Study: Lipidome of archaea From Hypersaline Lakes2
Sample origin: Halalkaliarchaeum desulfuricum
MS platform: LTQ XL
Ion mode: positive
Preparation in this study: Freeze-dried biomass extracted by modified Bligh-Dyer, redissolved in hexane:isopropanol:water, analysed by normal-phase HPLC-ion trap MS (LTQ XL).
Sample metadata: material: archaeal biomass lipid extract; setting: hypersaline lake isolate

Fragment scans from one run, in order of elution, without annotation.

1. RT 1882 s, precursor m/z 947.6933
mz: 221.193 265.112 309.296 313.322 353.237 357.359 397.359 441.424 485.414 529.400 573.343 617.475 635.544 639.510 683.438 723.522 771.617 815.628 859.736 860.646 903.720 929.280
Abund: 0.33 0.52 0.53 0.69 0.56 1.00 0.53 0.32 0.46 0.31 0.25 0.16 0.15 0.31 0.14 0.63 0.16 0.27 0.37 0.24 0.36 0.19

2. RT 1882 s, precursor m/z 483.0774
mz: 177.230 199.167 207.793 251.771 265.128 265.817 287.211 313.300 319.835 341.942 353.273 357.320 362.428 363.671 370.945 385.826 439.117 459.413 460.781 461.522 474.524 476.268
Abund: 0.10 0.07 0.09 0.08 0.07 0.03 0.02 0.08 0.06 0.16 0.02 0.09 1.00 0.10 0.56 0.05 0.07 0.09 0.05 0.04 0.18 0.03

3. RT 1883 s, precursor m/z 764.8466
mz: 214.206 378.361 379.444 406.479 675.747 677.751 678.694 679.781 695.739 696.655 697.801 728.847 729.782 730.751 745.683 746.667 747.744 748.739 749.755 762.819
Abund: 0.15 0.04 0.04 0.06 0.02 0.11 0.05 0.02 0.19 0.08 0.03 0.10 0.13 0.05 0.02 0.96 1.00 0.41 0.07 0.03

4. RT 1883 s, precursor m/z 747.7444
mz: 214.256 659.839 660.686 675.680 677.050 677.721 678.764 702.814 703.839 728.650 729.715 730.745 731.850
Abund: 0.03 0.03 0.03 0.06 0.04 0.09 0.04 0.03 0.02 0.33 1.00 0.46 0.12

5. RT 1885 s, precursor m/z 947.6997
mz: 221.145 265.184 309.223 311.282 353.376 357.198 358.339 397.426 441.419 485.348 529.395 573.435 617.512 639.556 683.626 709.553 723.544 724.652 753.494 859.701 903.624 904.733
Abund: 0.45 0.59 0.72 0.26 0.41 0.93 0.21 0.57 0.56 0.42 0.23 0.34 0.38 0.29 0.37 0.24 1.00 0.25 0.26 0.93 0.54 0.31

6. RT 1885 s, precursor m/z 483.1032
mz: 133.090 177.154 221.124 221.821 243.271 251.734 265.200 273.845 309.231 313.322 318.131 319.944 341.700 353.296 357.303 362.255 362.904 363.958 370.930 459.378 460.744 474.518
Abund: 0.12 0.10 0.21 0.05 0.13 0.14 0.11 0.08 0.08 0.09 0.05 0.10 0.18 0.06 0.09 1.00 0.32 0.10 0.73 0.08 0.07 0.30

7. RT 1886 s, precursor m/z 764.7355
mz: 197.241 214.254 378.406 379.388 380.466 406.491 675.662 677.692 678.758 695.752 696.744 728.800 729.798 730.757 745.458 746.711 747.787 748.803 749.872 762.955
Abund: 0.05 0.13 0.06 0.05 0.02 0.07 0.03 0.13 0.05 0.15 0.07 0.10 0.12 0.04 0.03 0.95 1.00 0.38 0.06 0.02

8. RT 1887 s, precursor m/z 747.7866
mz: 657.808 659.839 660.730 675.665 676.753 677.650 678.628 679.747 702.723 703.676 711.587 728.712 729.646 730.692 731.766 745.874
Abund: 0.02 0.03 0.03 0.10 0.03 0.14 0.08 0.03 0.03 0.03 0.02 0.39 1.00 0.49 0.12 0.04

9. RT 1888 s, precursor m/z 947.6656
mz: 221.031 265.168 267.225 309.287 313.242 353.389 355.338 357.286 397.312 441.331 485.298 529.256 573.149 577.151 617.511 723.440 724.719 841.589 859.749 860.660 903.749 904.739
Abund: 0.31 0.39 0.26 0.53 0.56 0.43 0.21 1.00 0.47 0.39 0.46 0.23 0.23 0.23 0.19 0.83 0.26 0.18 0.56 0.19 0.65 0.24

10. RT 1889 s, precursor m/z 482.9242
mz: 177.202 207.783 251.761 265.242 309.250 313.347 319.960 341.907 353.198 357.294 362.438 370.889 372.041 385.927 439.144 459.401 460.285 461.132 474.291 475.044
Abund: 0.09 0.05 0.10 0.10 0.04 0.08 0.10 0.18 0.03 0.06 1.00 0.55 0.03 0.06 0.05 0.08 0.02 0.06 0.12 0.04

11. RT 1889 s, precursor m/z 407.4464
mz: 361.402 362.372 389.270 390.272 391.434 405.269
Abund: 1.00 0.20 0.07 0.02 0.03 0.03

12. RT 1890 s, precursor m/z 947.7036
mz: 221.212 265.265 309.289 313.291 353.192 357.275 397.258 441.381 485.326 529.425 533.220 573.381 595.691 617.476 621.284 723.406 724.536 727.745 841.686 859.513 903.623 904.648
Abund: 0.37 0.55 0.78 0.81 0.60 1.00 0.51 0.49 0.48 0.56 0.21 0.21 0.19 0.23 0.21 0.93 0.20 0.18 0.21 0.38 0.46 0.20

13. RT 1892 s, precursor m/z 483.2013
mz: 133.084 177.157 207.879 221.202 251.739 265.189 273.883 309.123 313.337 319.902 341.760 353.318 357.221 362.238 362.975 364.061 370.815 385.719 439.062 459.389 460.979 474.528
Abund: 0.15 0.14 0.05 0.33 0.12 0.14 0.08 0.07 0.11 0.09 0.15 0.06 0.11 1.00 0.41 0.10 0.70 0.05 0.05 0.09 0.07 0.32

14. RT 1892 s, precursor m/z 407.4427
mz: 360.347 361.378
Abund: 1.00 0.24

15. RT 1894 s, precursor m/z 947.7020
mz: 221.104 265.168 267.278 309.232 313.382 353.297 357.273 397.346 441.436 485.387 529.469 573.282 595.655 661.457 723.564 797.645 859.666 860.706 903.765 904.794 927.688 929.691
Abund: 0.32 0.66 0.25 0.66 0.81 0.64 0.97 0.32 0.36 0.32 0.51 0.31 0.25 0.27 1.00 0.27 0.59 0.39 0.67 0.25 0.35 0.30

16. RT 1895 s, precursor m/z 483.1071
mz: 177.222 243.162 243.891 251.823 265.214 274.304 313.332 318.109 319.936 340.274 341.911 353.371 357.287 362.441 370.987 371.869 438.914 459.346 460.854 474.319 475.143 476.396
Abund: 0.10 0.08 0.03 0.09 0.13 0.04 0.08 0.03 0.11 0.05 0.21 0.03 0.09 1.00 0.66 0.04 0.05 0.08 0.08 0.24 0.05 0.03

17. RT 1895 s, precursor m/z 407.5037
mz: 360.434 361.446 362.446
Abund: 1.00 0.28 0.04

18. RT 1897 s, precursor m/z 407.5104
mz: 360.371 361.420 362.373
Abund: 1.00 0.23 0.03

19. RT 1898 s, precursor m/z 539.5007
mz: 133.142 177.141 213.077 221.173 257.233 258.318 265.238 283.305 301.262 302.367 309.310 327.332 345.016 353.375 371.327 372.409 407.442 451.472 452.496 495.394 496.473 521.500
Abund: 0.41 0.42 0.06 0.27 0.55 0.11 0.32 0.06 0.49 0.08 0.16 0.10 0.05 0.17 1.00 0.15 0.06 0.48 0.06 0.24 0.09 0.05

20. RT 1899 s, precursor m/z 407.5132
mz: 360.410 361.420 362.366
Abund: 1.00 0.26 0.04

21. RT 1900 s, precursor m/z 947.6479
mz: 265.176 309.192 313.373 353.324 357.357 397.289 441.307 485.424 529.503 573.491 577.482 617.356 639.703 723.547 724.546 859.561 860.799 903.237 903.843 904.550 927.406 928.472
Abund: 0.61 0.98 0.94 0.49 1.00 0.82 0.40 0.85 0.57 0.36 0.27 0.34 0.26 0.93 0.27 0.69 0.23 0.24 0.35 0.48 0.47 0.35

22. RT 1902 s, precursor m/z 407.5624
mz: 360.397 361.391 389.105
Abund: 1.00 0.24 0.02

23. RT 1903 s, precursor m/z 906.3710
mz: 335.195 357.115 609.114 611.085 612.189 612.982 631.479 702.889 729.484 770.794 790.939 835.821 838.871 859.592 885.931 886.865 887.740 888.799 889.832 895.444 903.760 904.805
Abund: 1.00 0.12 0.14 0.24 0.17 0.17 0.13 0.09 0.09 0.52 0.08 0.18 0.17 0.08 0.09 0.26 0.28 0.22 0.10 0.08 0.23 0.16

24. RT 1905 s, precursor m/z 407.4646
mz: 360.381
Abund: 1.00

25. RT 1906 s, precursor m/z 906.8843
mz: 335.058 336.095 357.188 605.658 609.015 610.174 611.062 612.449 613.058 631.539 633.564 703.146 723.553 770.864 771.880 836.733 839.008 886.772 887.695 888.831 889.779 904.748
Abund: 1.00 0.08 0.13 0.06 0.08 0.13 0.22 0.17 0.18 0.18 0.09 0.06 0.07 0.40 0.06 0.06 0.16 0.10 0.21 0.12 0.11 0.22

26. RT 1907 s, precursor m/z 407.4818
mz: 361.441 362.446 389.157 391.463
Abund: 1.00 0.16 0.06 0.03

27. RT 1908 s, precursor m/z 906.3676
mz: 317.153 335.065 336.067 357.216 608.902 610.113 611.068 612.157 613.074 631.442 633.657 702.909 770.860 835.817 838.833 859.007 886.692 887.753 888.768 889.810 903.928 904.857
Abund: 0.10 1.00 0.11 0.13 0.12 0.19 0.08 0.17 0.18 0.17 0.08 0.08 0.31 0.09 0.18 0.06 0.16 0.21 0.16 0.10 0.21 0.19

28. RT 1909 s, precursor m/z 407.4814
mz: 360.402 362.411 389.020
Abund: 1.00 0.04 0.02

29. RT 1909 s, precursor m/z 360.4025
mz: 255.242 290.065 343.206
Abund: 0.64 0.64 1.00

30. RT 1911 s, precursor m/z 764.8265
mz: 378.353 379.404 406.454 407.475 675.685 677.703 678.698 695.807 696.804 728.821 729.746 730.727 746.709 747.749 748.691 749.858 762.705
Abund: 0.08 0.08 0.12 0.13 0.02 0.12 0.07 0.10 0.06 0.06 0.11 0.05 1.00 0.83 0.26 0.05 0.04

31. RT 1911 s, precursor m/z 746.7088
mz: 214.273 658.737 675.694 676.675 677.662 678.617 703.162 728.765 729.785 730.766 731.803
Abund: 0.03 0.02 0.06 0.04 0.11 0.05 0.03 0.36 1.00 0.42 0.08

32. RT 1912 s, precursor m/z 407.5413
mz: 360.366 361.386 362.442
Abund: 1.00 0.24 0.05

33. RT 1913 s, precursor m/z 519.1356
mz: 133.149 177.220 199.211 221.225 229.734 243.195 265.255 273.753 287.102 309.351 333.826 341.229 355.949 377.766 385.471 392.901 393.941 399.978 475.034 497.250 503.289 510.409
Abund: 0.17 0.13 0.12 0.18 0.15 0.10 0.16 0.13 0.07 0.06 0.13 0.13 0.23 0.15 0.14 1.00 0.07 0.07 0.08 0.14 0.11 0.13

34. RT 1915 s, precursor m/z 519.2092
mz: 133.161 177.101 221.112 251.772 265.162 273.724 287.279 295.713 309.210 333.742 340.727 353.187 355.996 377.799 392.963 399.747 459.284 474.797 476.059 497.262 503.394 510.384
Abund: 0.14 0.14 0.23 0.17 0.13 0.09 0.05 0.06 0.06 0.09 0.06 0.04 0.19 0.14 1.00 0.04 0.04 0.08 0.05 0.10 0.13 0.13

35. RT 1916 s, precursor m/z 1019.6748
mz: 221.210 265.289 309.244 341.273 342.292 355.232 385.445 397.364 441.385 485.366 529.418 561.266 573.509 623.535 705.397 737.577 767.670 843.803 931.500 932.449 975.655 976.633
Abund: 0.39 0.31 0.60 1.00 0.23 0.21 0.84 0.38 0.54 0.47 0.56 0.29 0.52 0.20 0.23 0.23 0.67 0.28 0.22 0.35 0.78 0.23

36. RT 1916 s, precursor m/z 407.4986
mz: 360.399 361.376
Abund: 1.00 0.29

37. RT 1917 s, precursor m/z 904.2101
mz: 317.237 335.161 357.170 603.601 604.552 605.609 608.806 631.398 836.831 842.531 857.869 859.144 869.813 870.750 883.681 884.985 885.843 886.634 887.611 888.749 893.651 901.741
Abund: 0.09 1.00 0.13 0.30 0.17 0.15 0.19 0.17 0.11 0.09 0.08 0.09 0.08 0.08 0.26 0.45 0.20 0.34 0.33 0.08 0.08 0.53

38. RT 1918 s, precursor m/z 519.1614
mz: 133.161 177.105 199.137 207.795 221.260 251.755 265.092 273.793 287.267 309.113 333.833 341.355 355.969 377.805 384.438 385.374 392.920 475.056 476.317 497.121 503.425 510.602
Abund: 0.11 0.11 0.09 0.09 0.18 0.17 0.08 0.12 0.05 0.06 0.12 0.10 0.16 0.12 1.00 0.14 0.84 0.08 0.04 0.11 0.14 0.11

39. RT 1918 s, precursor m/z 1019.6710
mz: 265.245 309.315 353.390 385.291 397.481 441.352 485.341 529.328 573.467 617.394 661.344 693.241 755.704 767.621 768.626 781.522 799.600 931.598 932.768 958.466 975.765 976.635
Abund: 0.68 0.84 0.58 0.97 0.48 0.59 0.68 0.54 0.36 0.37 0.39 0.34 0.22 0.89 0.31 0.25 0.22 0.46 0.24 0.20 1.00 0.28

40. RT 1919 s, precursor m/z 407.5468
mz: 360.405 361.443
Abund: 1.00 0.24

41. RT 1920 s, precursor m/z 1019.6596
mz: 221.153 265.087 309.363 341.425 353.404 385.325 397.421 441.324 485.412 529.269 573.395 617.470 649.493 661.559 679.644 705.567 737.553 767.568 887.634 913.493 931.782 975.759
Abund: 0.34 0.27 0.59 0.52 0.59 1.00 0.39 0.55 0.49 0.29 0.45 0.25 0.32 0.33 0.18 0.37 0.19 0.69 0.29 0.18 0.39 0.54

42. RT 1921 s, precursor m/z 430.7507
mz: 227.092 235.133 295.043 313.380 355.788 362.926 364.027 366.395 382.338 383.365 384.278 411.490 412.236 413.278 428.427
Abund: 0.21 0.02 0.29 0.10 0.03 1.00 0.06 0.06 0.12 0.05 0.05 0.07 0.15 0.09 0.03

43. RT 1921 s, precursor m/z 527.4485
mz: 392.967 510.361 511.041 518.918 519.610
Abund: 0.10 0.03 0.02 1.00 0.54

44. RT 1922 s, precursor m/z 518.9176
mz: 177.144 199.186 221.273 243.286 251.750 265.214 273.810 287.167 309.272 333.894 341.205 355.780 377.958 384.272 385.058 392.791 393.456 475.168 476.344 496.906 503.422 510.614
Abund: 0.14 0.17 0.32 0.23 0.24 0.16 0.15 0.06 0.11 0.18 0.18 0.22 0.20 1.00 0.46 0.89 0.32 0.14 0.05 0.09 0.16 0.10

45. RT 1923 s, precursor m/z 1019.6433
mz: 221.265 265.177 309.261 341.209 353.234 385.277 397.284 399.336 429.147 441.292 485.482 529.464 573.434 605.194 617.464 661.456 711.688 767.539 887.716 913.603 931.844 975.871
Abund: 0.24 0.30 0.68 0.64 0.39 1.00 0.26 0.19 0.23 0.25 0.35 0.32 0.19 0.22 0.39 0.19 0.27 0.50 0.19 0.19 0.56 0.31

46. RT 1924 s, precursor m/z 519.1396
mz: 177.197 199.151 207.791 221.256 243.168 251.787 265.260 273.795 309.203 333.918 341.342 353.390 355.897 377.929 384.306 385.123 392.908 421.824 474.877 497.118 503.437 510.469
Abund: 0.12 0.12 0.11 0.27 0.13 0.21 0.11 0.08 0.07 0.15 0.14 0.07 0.22 0.26 0.98 0.47 1.00 0.06 0.09 0.16 0.17 0.13

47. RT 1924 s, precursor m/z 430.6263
mz: 227.075 294.979 311.352 312.359 325.376 326.405 363.005 382.306 412.200
Abund: 0.04 0.04 1.00 0.21 0.41 0.05 0.19 0.02 0.02

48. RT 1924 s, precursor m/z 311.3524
mz: 85.089 97.115 109.097 149.143 163.182 209.231 220.191 266.231
Abund: 0.39 0.59 0.20 0.35 1.00 0.24 0.18 0.87

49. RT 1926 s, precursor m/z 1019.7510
mz: 221.221 265.111 309.178 341.197 353.335 385.300 397.296 441.332 485.512 529.387 573.434 617.357 679.312 767.499 768.530 799.698 887.939 913.420 931.740 932.683 975.641 976.710
Abund: 0.32 0.34 0.35 0.71 0.29 0.91 0.61 0.34 0.45 0.23 0.44 0.29 0.18 0.60 0.31 0.29 0.26 0.19 0.62 0.23 1.00 0.25

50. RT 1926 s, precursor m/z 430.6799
mz: 226.976 294.967 311.300 312.384 324.366 325.395 362.994 382.234 412.123
Abund: 0.03 0.03 1.00 0.22 0.07 0.33 0.15 0.02 0.03

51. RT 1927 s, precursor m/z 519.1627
mz: 177.229 199.161 221.162 229.824 243.252 265.121 273.706 333.857 341.348 355.982 377.935 384.410 385.368 392.745 393.482 399.836 421.816 474.928 476.465 496.884 503.408 510.383
Abund: 0.09 0.09 0.18 0.17 0.16 0.07 0.07 0.14 0.13 0.16 0.22 1.00 0.14 0.70 0.21 0.05 0.05 0.06 0.04 0.09 0.11 0.10

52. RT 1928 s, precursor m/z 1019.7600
mz: 265.266 309.236 341.307 353.301 385.340 386.393 397.360 441.389 485.456 529.530 573.488 617.479 623.472 679.528 767.695 844.124 887.624 888.821 931.686 932.800 975.793 976.747
Abund: 0.42 0.56 0.78 0.68 1.00 0.26 0.35 0.48 0.38 0.37 0.22 0.21 0.21 0.22 0.75 0.22 0.21 0.30 0.59 0.29 0.58 0.26

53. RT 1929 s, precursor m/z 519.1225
mz: 133.062 199.255 221.248 229.821 243.209 265.212 273.848 295.709 309.305 333.756 341.399 355.941 378.011 384.444 385.443 392.743 393.443 474.905 476.460 497.105 503.351 510.433
Abund: 0.13 0.11 0.17 0.21 0.21 0.08 0.12 0.07 0.06 0.12 0.09 0.23 0.17 1.00 0.16 0.67 0.21 0.06 0.05 0.11 0.18 0.12

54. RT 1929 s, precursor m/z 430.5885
mz: 227.053 295.047 313.298 336.362 356.326 360.394 362.886 364.008 366.362 382.285 383.186 384.156 412.312 413.358 428.267
Abund: 0.22 0.24 0.13 0.08 0.06 0.02 1.00 0.06 0.04 0.11 0.04 0.07 0.15 0.07 0.03

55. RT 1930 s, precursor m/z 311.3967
mz: 80.887 85.058 135.152 153.197 165.155 180.914 294.291
Abund: 0.39 0.57 0.54 0.30 1.00 0.61 0.24

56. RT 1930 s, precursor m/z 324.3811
mz: 71.267 139.129 322.410 324.380
Abund: 0.01 0.02 0.15 1.00

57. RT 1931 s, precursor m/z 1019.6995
mz: 221.176 265.133 309.282 341.236 353.281 385.172 397.361 441.382 485.352 529.485 573.338 605.391 617.450 711.658 737.555 767.503 781.380 799.670 887.826 913.500 931.590 975.847
Abund: 0.20 0.35 0.63 0.69 0.63 1.00 0.38 0.30 0.42 0.21 0.22 0.18 0.19 0.28 0.19 0.68 0.20 0.19 0.20 0.31 0.33 0.63

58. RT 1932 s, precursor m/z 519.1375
mz: 199.229 221.266 229.785 243.087 265.307 273.916 309.335 333.945 341.287 353.304 355.885 377.919 384.272 385.111 392.727 393.428 447.508 474.988 476.031 497.045 503.366 510.444
Abund: 0.10 0.23 0.13 0.14 0.10 0.09 0.09 0.16 0.12 0.05 0.22 0.18 1.00 0.47 0.74 0.27 0.04 0.07 0.05 0.14 0.14 0.16

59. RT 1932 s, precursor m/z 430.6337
mz: 227.047 311.358 312.371 362.914
Abund: 0.02 1.00 0.21 0.08

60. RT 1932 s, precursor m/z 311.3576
mz: 83.113 92.990 95.027 99.077 108.075 121.128 181.167 311.357
Abund: 0.07 0.02 0.03 0.06 0.03 0.10 0.06 1.00
